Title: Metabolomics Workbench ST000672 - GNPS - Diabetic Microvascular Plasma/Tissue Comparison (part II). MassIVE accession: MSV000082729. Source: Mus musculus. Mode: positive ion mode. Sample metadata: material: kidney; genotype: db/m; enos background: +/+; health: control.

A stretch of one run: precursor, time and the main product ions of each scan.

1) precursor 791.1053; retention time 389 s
{"productMz": [125.002, 184.073, 185.077, 605.546, 606.555, 648.453, 649.516, 650.519, 784.594, 789.044],
 "ab": [2, 50, 4, 10, 20, 3, 42, 100, 4, 2]}

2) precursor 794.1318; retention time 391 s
{"productMz": [86.098, 125.000, 184.073, 185.076, 186.077, 791.058],
 "ab": [3, 6, 100, 24, 3, 4]}

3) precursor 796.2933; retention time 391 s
{"productMz": [184.074, 185.077, 186.078, 187.081, 794.048],
 "ab": [100, 23, 21, 5, 5]}

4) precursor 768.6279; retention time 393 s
{"productMz": [125.000, 184.074, 185.076, 341.303, 342.309, 625.516, 626.518, 627.525, 766.130],
 "ab": [3, 96, 4, 3, 3, 9, 13, 100, 4]}

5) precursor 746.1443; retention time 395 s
{"productMz": [125.002, 146.984, 184.074, 185.077, 186.079, 313.278, 478.329, 549.488, 573.490, 574.484, 604.533, 605.543, 697.478, 698.482, 734.568, 735.571, 736.575, 744.164],
 "ab": [4, 2, 100, 13, 3, 2, 7, 2, 4, 5, 6, 5, 9, 7, 34, 39, 4, 2]}

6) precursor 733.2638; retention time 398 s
{"productMz": [184.074, 185.076, 186.079, 361.276, 592.502, 592.528],
 "ab": [100, 16, 3, 5, 2, 6]}

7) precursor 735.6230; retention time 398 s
{"productMz": [86.098, 125.000, 166.063, 184.073, 184.857, 184.961, 185.075, 478.328, 479.332, 496.338, 497.341, 552.506, 733.226],
 "ab": [4, 12, 2, 100, 4, 6, 41, 2, 3, 3, 5, 3, 14]}

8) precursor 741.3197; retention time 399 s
{"productMz": [313.270, 314.279, 552.500, 599.479, 599.503, 600.500],
 "ab": [4, 5, 2, 4, 12, 100]}

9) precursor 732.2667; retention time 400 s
{"productMz": [184.073, 185.076, 589.516, 590.523, 591.526, 714.597],
 "ab": [100, 7, 7, 22, 69, 3]}

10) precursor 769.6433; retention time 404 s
{"productMz": [184.074, 185.077, 323.294, 324.298, 341.306, 342.308, 526.290, 527.295, 627.530, 628.536, 760.584, 761.586, 767.134],
 "ab": [57, 9, 4, 5, 4, 4, 4, 6, 7, 100, 15, 14, 2]}

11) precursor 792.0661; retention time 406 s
{"productMz": [184.074, 651.532],
 "ab": [21, 100]}

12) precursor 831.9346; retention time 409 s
{"productMz": [124.997, 184.072, 185.071, 185.082, 603.540, 744.531, 744.566, 744.596, 748.573, 806.627, 807.560, 810.598, 810.667, 811.601, 811.686, 812.601, 812.622, 812.636],
 "ab": [4, 69, 6, 4, 8, 3, 16, 24, 6, 5, 5, 71, 5, 100, 3, 22, 6, 5]}

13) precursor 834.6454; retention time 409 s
{"productMz": [86.098, 125.000, 166.062, 184.072, 184.858, 184.963, 185.065, 185.168, 506.357, 524.369, 550.326, 651.536, 831.935],
 "ab": [5, 12, 3, 100, 7, 5, 5, 5, 4, 8, 4, 3, 24]}

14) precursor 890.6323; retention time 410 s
{"productMz": [184.073, 262.250, 367.194, 612.612, 614.628, 630.617, 648.616, 761.581, 787.456, 792.556, 792.671, 807.603, 807.628, 810.656, 810.693, 830.498, 872.637, 890.638],
 "ab": [3, 12, 12, 8, 2, 24, 5, 3, 34, 2, 96, 4, 3, 4, 21, 100, 3, 50]}

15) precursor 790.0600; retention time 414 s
{"productMz": [125.000, 184.073, 185.077, 186.078, 187.080, 605.551, 610.574, 628.586, 649.514, 747.488, 787.081],
 "ab": [4, 100, 36, 27, 4, 12, 20, 41, 22, 7, 4]}

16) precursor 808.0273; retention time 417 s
{"productMz": [125.001, 184.074, 185.077, 625.515, 628.591, 652.542, 653.538, 749.504, 786.603, 787.603, 788.597, 788.631, 806.026],
 "ab": [3, 100, 12, 12, 4, 7, 2, 11, 15, 22, 8, 4, 2]}

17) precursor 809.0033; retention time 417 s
{"productMz": [86.099, 125.001, 184.074, 185.078, 186.079, 603.534, 625.519, 627.532, 629.589, 749.509, 750.490, 750.582, 786.599, 787.582, 787.618, 788.588, 788.617, 791.633],
 "ab": [2, 4, 100, 13, 4, 3, 14, 3, 4, 21, 4, 3, 6, 3, 4, 4, 3, 3]}

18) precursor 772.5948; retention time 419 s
{"productMz": [184.073, 198.089, 341.307, 342.308, 343.311, 344.313, 603.534, 627.533, 628.537, 629.539, 630.544, 631.546],
 "ab": [7, 20, 2, 5, 5, 3, 18, 2, 5, 40, 25, 100]}

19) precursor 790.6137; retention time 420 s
{"productMz": [164.009, 184.073, 185.077, 186.078, 187.081, 605.549, 610.570, 627.530, 628.585, 649.513, 667.533, 747.491, 788.102, 790.608],
 "ab": [1, 10, 4, 4, 1, 2, 1, 2, 2, 13, 1, 6, 1, 100]}

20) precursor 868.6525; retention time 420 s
{"productMz": [184.073, 627.535, 628.535, 683.596, 765.461, 768.553, 769.556, 808.503, 810.599, 868.648],
 "ab": [13, 12, 46, 9, 3, 12, 53, 11, 100, 55]}

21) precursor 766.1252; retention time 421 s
{"productMz": [125.000, 184.073, 185.076, 186.081, 341.310, 603.548, 604.534, 605.544, 624.548, 625.517, 627.524, 627.549, 628.542, 723.480, 744.539, 745.562, 764.173],
 "ab": [3, 100, 14, 3, 4, 9, 6, 4, 5, 30, 3, 3, 8, 6, 6, 3, 3]}

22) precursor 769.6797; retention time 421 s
{"productMz": [203.180, 330.279, 331.284, 341.305, 342.309, 396.319, 626.536, 627.532, 628.535, 629.585, 629.984, 630.183, 630.370, 630.557, 767.102],
 "ab": [3, 2, 3, 17, 17, 2, 3, 33, 100, 4, 5, 6, 3, 4, 3]}

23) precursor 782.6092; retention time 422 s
{"productMz": [184.074, 341.305, 627.534, 641.553],
 "ab": [31, 10, 100, 7]}

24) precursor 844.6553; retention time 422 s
{"productMz": [184.074, 659.598, 703.562, 786.599, 844.643],
 "ab": [12, 2, 2, 100, 31]}

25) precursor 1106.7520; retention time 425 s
{"productMz": [262.253, 534.524, 535.524, 536.529, 537.535, 552.534, 553.537, 554.541, 584.575, 602.585, 620.595, 764.637, 782.650, 926.691, 944.702, 1088.739, 1106.750],
 "ab": [7, 5, 12, 13, 3, 2, 5, 5, 7, 59, 14, 6, 2, 15, 7, 75, 100]}

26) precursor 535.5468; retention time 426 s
{"productMz": [252.268, 253.271, 264.268, 265.272, 271.282, 282.279, 283.282, 505.516, 517.517, 533.825],
 "ab": [9, 9, 91, 100, 2, 13, 15, 6, 21, 2]}

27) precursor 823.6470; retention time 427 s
{"productMz": [184.073, 185.076, 186.077, 198.088, 682.571, 764.621, 765.617],
 "ab": [94, 41, 19, 19, 5, 6, 100]}

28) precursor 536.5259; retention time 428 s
{"productMz": [135.064, 207.070, 252.269, 253.270, 254.274, 264.269, 265.272, 266.276, 282.279, 283.280, 283.294, 284.288, 325.147, 326.963, 506.522, 518.524, 519.258, 536.532],
 "ab": [2, 2, 1, 2, 3, 21, 38, 16, 2, 4, 3, 3, 2, 1, 5, 10, 6, 100]}

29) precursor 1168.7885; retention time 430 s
{"productMz": [184.075, 646.614, 664.627, 669.495, 682.633, 746.605, 776.564, 777.559, 778.542, 778.571, 844.677, 844.705, 988.732, 1006.748, 1133.764, 1150.781, 1151.764, 1168.776],
 "ab": [4, 11, 33, 14, 76, 5, 5, 7, 4, 9, 7, 5, 5, 19, 9, 4, 23, 100]}

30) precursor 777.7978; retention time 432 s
{"productMz": [294.317, 295.320, 307.301, 308.304, 385.274, 386.278, 392.293, 393.297, 466.332, 467.333, 508.283, 509.287, 635.539, 636.543, 759.552, 775.081],
 "ab": [6, 5, 6, 5, 85, 100, 66, 59, 2, 3, 8, 12, 6, 62, 12, 4]}

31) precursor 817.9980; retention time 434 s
{"productMz": [125.001, 184.073, 465.340, 633.568, 759.640, 812.617],
 "ab": [2, 100, 3, 2, 14, 6]}

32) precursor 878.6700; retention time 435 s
{"productMz": [184.073, 820.618, 878.666],
 "ab": [10, 100, 21]}

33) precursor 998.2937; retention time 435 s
{"productMz": [281.051, 341.015, 355.073, 371.106, 429.093, 445.115, 639.608, 656.616, 657.619, 818.671, 819.652, 820.604, 963.218, 963.263, 980.729, 981.692, 981.726, 998.287],
 "ab": [13, 8, 23, 13, 12, 7, 18, 32, 83, 16, 10, 7, 15, 8, 23, 27, 69, 100]}

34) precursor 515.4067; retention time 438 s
{"productMz": [54.917, 143.016, 329.217, 515.405],
 "ab": [5, 30, 100, 95]}

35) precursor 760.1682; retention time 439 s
{"productMz": [125.001, 184.073, 185.076, 618.552, 619.555, 742.631],
 "ab": [3, 100, 7, 4, 7, 2]}

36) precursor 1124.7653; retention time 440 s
{"productMz": [252.272, 264.274, 590.592, 602.587, 616.625, 620.596, 638.601, 762.586, 782.639, 782.667, 944.678, 944.714, 962.699, 1106.752, 1124.771],
 "ab": [2, 5, 4, 20, 2, 61, 6, 2, 5, 2, 6, 7, 4, 68, 100]}

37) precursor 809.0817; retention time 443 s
{"productMz": [184.074, 185.076, 198.089, 199.093, 200.095, 262.254, 623.506, 625.570, 628.600, 629.609, 646.606, 668.584, 749.562, 750.559, 788.635, 790.648, 791.650, 809.082],
 "ab": [100, 11, 98, 26, 13, 23, 9, 35, 45, 19, 9, 23, 30, 20, 11, 57, 53, 12]}

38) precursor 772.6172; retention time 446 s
{"productMz": [184.074, 631.564, 772.609],
 "ab": [18, 59, 100]}

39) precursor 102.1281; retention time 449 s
{"productMz": [58.069, 60.048, 60.085, 74.098, 102.129],
 "ab": [3, 42, 31, 1, 100]}

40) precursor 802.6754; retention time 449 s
{"productMz": [184.074, 185.076, 186.074, 264.271, 300.286, 383.254, 385.275, 418.305, 604.586, 604.609, 617.552, 622.613, 640.620, 661.541, 744.589, 784.658, 784.699, 790.617],
 "ab": [36, 8, 3, 4, 3, 3, 6, 3, 2, 3, 3, 48, 100, 2, 7, 3, 3, 6]}

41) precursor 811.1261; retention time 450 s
{"productMz": [125.001, 184.074, 627.532, 628.533, 751.526, 752.526, 793.654, 809.075],
 "ab": [2, 100, 4, 3, 4, 4, 5, 3]}

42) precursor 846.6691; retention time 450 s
{"productMz": [184.073, 661.612, 666.629, 684.636, 788.613, 846.663],
 "ab": [11, 2, 2, 4, 100, 25]}

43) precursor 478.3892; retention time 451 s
{"productMz": [88.114, 179.096, 395.229, 461.288, 478.389],
 "ab": [100, 2, 3, 3, 71]}

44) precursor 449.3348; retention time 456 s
{"productMz": [59.064, 410.292, 419.308, 449.340],
 "ab": [52, 5, 21, 100]}

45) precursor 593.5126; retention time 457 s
{"productMz": [245.225, 262.253, 263.258, 280.261, 313.271, 313.306, 337.266, 337.280, 557.562, 575.503, 575.550, 575.574, 593.516],
 "ab": [2, 6, 9, 3, 23, 4, 5, 9, 8, 100, 17, 3, 39]}

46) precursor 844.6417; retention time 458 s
{"productMz": [184.075, 197.083, 659.591, 661.544, 664.624, 682.630, 784.521, 784.588, 785.547, 786.597, 809.611, 844.630],
 "ab": [10, 2, 4, 2, 3, 5, 1, 1, 10, 73, 3, 100]}

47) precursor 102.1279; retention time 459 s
{"productMz": [58.069, 60.048, 60.085, 74.099, 102.130],
 "ab": [3, 61, 34, 3, 100]}

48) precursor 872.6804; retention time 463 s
{"productMz": [184.074, 813.692, 814.638, 872.674],
 "ab": [15, 2, 100, 30]}

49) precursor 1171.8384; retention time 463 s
{"productMz": [650.642, 668.653, 830.707, 992.759, 1136.796, 1154.808, 1171.836],
 "ab": [14, 98, 9, 17, 3, 100, 15]}

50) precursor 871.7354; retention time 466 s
{"productMz": [184.073, 813.681, 871.730],
 "ab": [16, 100, 20]}

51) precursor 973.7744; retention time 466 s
{"productMz": [262.251, 263.257, 612.598, 613.603, 630.614, 631.619, 648.626, 649.629, 792.674, 793.673, 811.687, 955.723, 970.647],
 "ab": [12, 5, 2, 9, 15, 60, 4, 11, 3, 28, 12, 100, 3]}

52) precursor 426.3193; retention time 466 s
{"productMz": [67.058, 86.098, 118.922, 136.932, 162.946, 180.966, 184.075, 222.019, 264.265, 417.313, 426.320],
 "ab": [2, 3, 3, 2, 23, 4, 1, 8, 23, 14, 100]}

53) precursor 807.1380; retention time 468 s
{"productMz": [184.073, 185.077, 198.089, 387.287, 392.291, 415.315, 416.319, 420.319, 446.344, 586.584, 604.602, 605.612, 665.586, 666.592, 748.625, 749.633, 777.606, 807.138],
 "ab": [83, 10, 37, 7, 8, 8, 7, 5, 6, 11, 10, 5, 13, 29, 19, 22, 7, 100]}

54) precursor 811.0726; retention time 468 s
{"productMz": [184.073, 264.268, 612.605, 626.580, 627.585, 630.619, 631.618, 648.612, 669.575, 670.588, 750.589, 751.574, 752.570, 752.596, 787.648, 792.668, 793.672, 809.135],
 "ab": [53, 30, 13, 9, 41, 41, 8, 5, 19, 13, 7, 65, 5, 5, 11, 100, 25, 5]}

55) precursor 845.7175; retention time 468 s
{"productMz": [184.073, 787.667, 845.711],
 "ab": [22, 100, 40]}

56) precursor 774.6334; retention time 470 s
{"productMz": [184.073, 198.088, 633.578, 772.157, 774.627],
 "ab": [17, 3, 19, 1, 100]}

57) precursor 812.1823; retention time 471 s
{"productMz": [184.073, 185.077, 264.268, 265.272, 613.612, 614.611, 627.531, 630.616, 631.618, 632.622, 752.578, 777.586, 787.665, 788.670, 793.670, 794.674, 809.648, 810.654],
 "ab": [99, 6, 20, 14, 14, 6, 18, 9, 43, 22, 6, 6, 17, 17, 100, 78, 23, 25]}

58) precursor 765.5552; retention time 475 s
{"productMz": [102.125, 125.002, 184.074, 185.074, 186.078, 281.310, 580.523, 624.502, 627.557, 765.545],
 "ab": [2, 2, 44, 15, 4, 2, 3, 47, 2, 100]}

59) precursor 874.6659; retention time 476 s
{"productMz": [184.074, 185.078, 634.575, 689.640, 733.608, 787.660, 815.689, 816.664, 874.665],
 "ab": [15, 1, 1, 18, 14, 4, 4, 39, 100]}

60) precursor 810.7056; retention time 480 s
{"productMz": [184.073, 262.253, 280.263, 600.603, 612.605, 614.618, 630.615, 648.625, 751.575, 792.667],
 "ab": [5, 20, 2, 2, 14, 2, 44, 6, 2, 100]}

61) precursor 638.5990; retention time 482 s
{"productMz": [313.274, 337.273, 339.289, 341.305, 365.304, 561.465, 603.532, 621.542],
 "ab": [14, 15, 43, 18, 14, 2, 100, 7]}

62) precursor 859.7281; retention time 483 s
{"productMz": [184.073, 801.681, 859.724],
 "ab": [28, 100, 77]}

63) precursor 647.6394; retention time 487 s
{"productMz": [262.253, 263.256, 264.268, 265.270, 280.263, 281.267, 599.590, 611.592, 629.604],
 "ab": [25, 20, 2, 2, 4, 3, 3, 12, 100]}

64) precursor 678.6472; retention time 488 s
{"productMz": [59.063, 184.068, 266.245, 280.263, 379.282, 381.299, 407.311, 440.415, 573.465, 573.489, 580.514, 580.529, 601.503, 602.588, 643.558, 660.621, 661.498, 678.649],
 "ab": [9, 2, 1, 1, 3, 4, 5, 2, 1, 4, 2, 2, 2, 2, 4, 2, 2, 100]}

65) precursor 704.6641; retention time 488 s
{"productMz": [59.063, 125.002, 184.073, 185.075, 262.251, 392.293, 628.607, 646.618, 686.574, 704.662],
 "ab": [10, 1, 39, 7, 1, 1, 5, 1, 1, 100]}

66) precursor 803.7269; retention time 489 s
{"productMz": [125.000, 184.073, 185.076, 186.078, 198.089, 785.677, 801.130],
 "ab": [3, 100, 36, 14, 4, 9, 5]}

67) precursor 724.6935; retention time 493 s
{"productMz": [59.065, 184.075, 269.238, 311.241, 361.273, 364.262, 484.270, 552.333, 583.501, 583.518, 608.400, 609.526, 648.643, 664.447, 665.484, 706.492, 707.489, 724.685],
 "ab": [9, 9, 3, 2, 33, 18, 4, 3, 6, 5, 4, 5, 3, 10, 4, 3, 4, 100]}

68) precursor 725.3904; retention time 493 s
{"productMz": [59.063, 184.075, 279.264, 287.237, 333.347, 351.364, 361.273, 362.273, 364.275, 365.271, 542.491, 627.538, 666.452, 666.479, 708.365, 723.076, 725.392],
 "ab": [2, 4, 1, 2, 1, 4, 5, 8, 1, 1, 7, 2, 1, 10, 7, 3, 100]}

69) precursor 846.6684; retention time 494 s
{"productMz": [184.074, 661.614, 684.648, 759.575, 788.615, 829.653, 837.677, 846.662],
 "ab": [13, 11, 2, 3, 85, 2, 2, 100]}

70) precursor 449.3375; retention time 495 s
{"productMz": [59.064, 162.945, 350.344, 366.170, 410.323, 410.344, 419.339, 420.317, 428.826, 449.334],
 "ab": [50, 3, 4, 3, 2, 4, 11, 2, 4, 100]}

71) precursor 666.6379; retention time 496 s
{"productMz": [262.251, 263.258, 264.267, 282.278, 290.254, 311.295, 341.301, 342.306, 343.315, 363.290, 364.291, 365.294, 618.598, 630.611, 631.555, 648.625, 649.568, 666.634],
 "ab": [2, 1, 3, 2, 2, 10, 3, 7, 5, 2, 5, 4, 2, 6, 39, 28, 17, 100]}

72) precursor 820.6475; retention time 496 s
{"productMz": [184.073, 185.078, 186.077, 198.087, 761.627, 762.600, 802.695, 803.688, 815.700, 816.699],
 "ab": [100, 7, 5, 6, 5, 51, 6, 4, 5, 6]}

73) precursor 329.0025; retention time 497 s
{"productMz": [98.986, 174.990, 176.991, 250.996, 252.991, 312.282, 329.001],
 "ab": [100, 25, 15, 24, 13, 5, 88]}

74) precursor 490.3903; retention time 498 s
{"productMz": [55.056, 100.114, 490.388],
 "ab": [5, 27, 100]}
